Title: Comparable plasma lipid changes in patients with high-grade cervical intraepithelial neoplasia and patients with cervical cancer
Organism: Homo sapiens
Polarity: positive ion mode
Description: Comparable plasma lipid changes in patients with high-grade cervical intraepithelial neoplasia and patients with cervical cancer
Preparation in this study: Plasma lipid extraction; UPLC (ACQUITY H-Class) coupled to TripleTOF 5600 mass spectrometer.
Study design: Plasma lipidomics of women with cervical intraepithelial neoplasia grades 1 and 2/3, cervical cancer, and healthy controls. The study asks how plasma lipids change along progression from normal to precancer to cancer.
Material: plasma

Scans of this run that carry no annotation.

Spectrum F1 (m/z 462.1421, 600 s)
**over 50%** 429.0842 445.1174 445.1294 462.1400 462.1461
**15 to 50%** 429.0696 429.0959 445.0906 445.1383
**4 to 15%** 341.0276

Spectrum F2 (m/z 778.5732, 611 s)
**over 50%** 778.5715
**15 to 50%** 722.5096
**4 to 15%** 116.1419 722.4906 722.5248

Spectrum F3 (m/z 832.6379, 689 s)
**over 50%** 832.6353 832.6476
**15 to 50%** 774.5727 774.5845 774.5963 774.6120

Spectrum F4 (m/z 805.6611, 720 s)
**over 50%** 747.5963 747.6155 747.6233 805.6555 805.6675
**15 to 50%** 747.5847 747.6078 747.6349

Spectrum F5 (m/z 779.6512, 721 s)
**over 50%** 721.5730 721.5920 721.5996 779.6415 779.6613

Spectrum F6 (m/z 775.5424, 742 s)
**over 50%** 775.5315 775.5394 775.5511
**4 to 15%** 752.5294 773.1725

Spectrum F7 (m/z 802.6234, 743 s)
**over 50%** 802.6179 802.6299
**4 to 15%** 178.1258

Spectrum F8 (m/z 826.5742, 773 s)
**over 50%** 826.5682 826.5844
**15 to 50%** 766.4782 766.5291

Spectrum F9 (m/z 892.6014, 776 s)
**over 50%** 892.5892 892.6061 892.6145
**15 to 50%** 788.6146
**4 to 15%** 788.6265

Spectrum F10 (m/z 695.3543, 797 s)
**over 50%** 695.3533 695.3607
**4 to 15%** 59.0680 616.2622 633.1987 633.5151 637.1584 637.2333 643.7052

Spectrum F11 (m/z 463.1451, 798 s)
**over 50%** 446.1193 463.1427 463.1487
**15 to 50%** 342.0117 430.0796 430.0972 446.1014 446.1104 446.1283
**4 to 15%** 59.0615

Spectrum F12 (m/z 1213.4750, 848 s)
**over 50%** 1213.4646 1213.4745
**4 to 15%** 787.6488
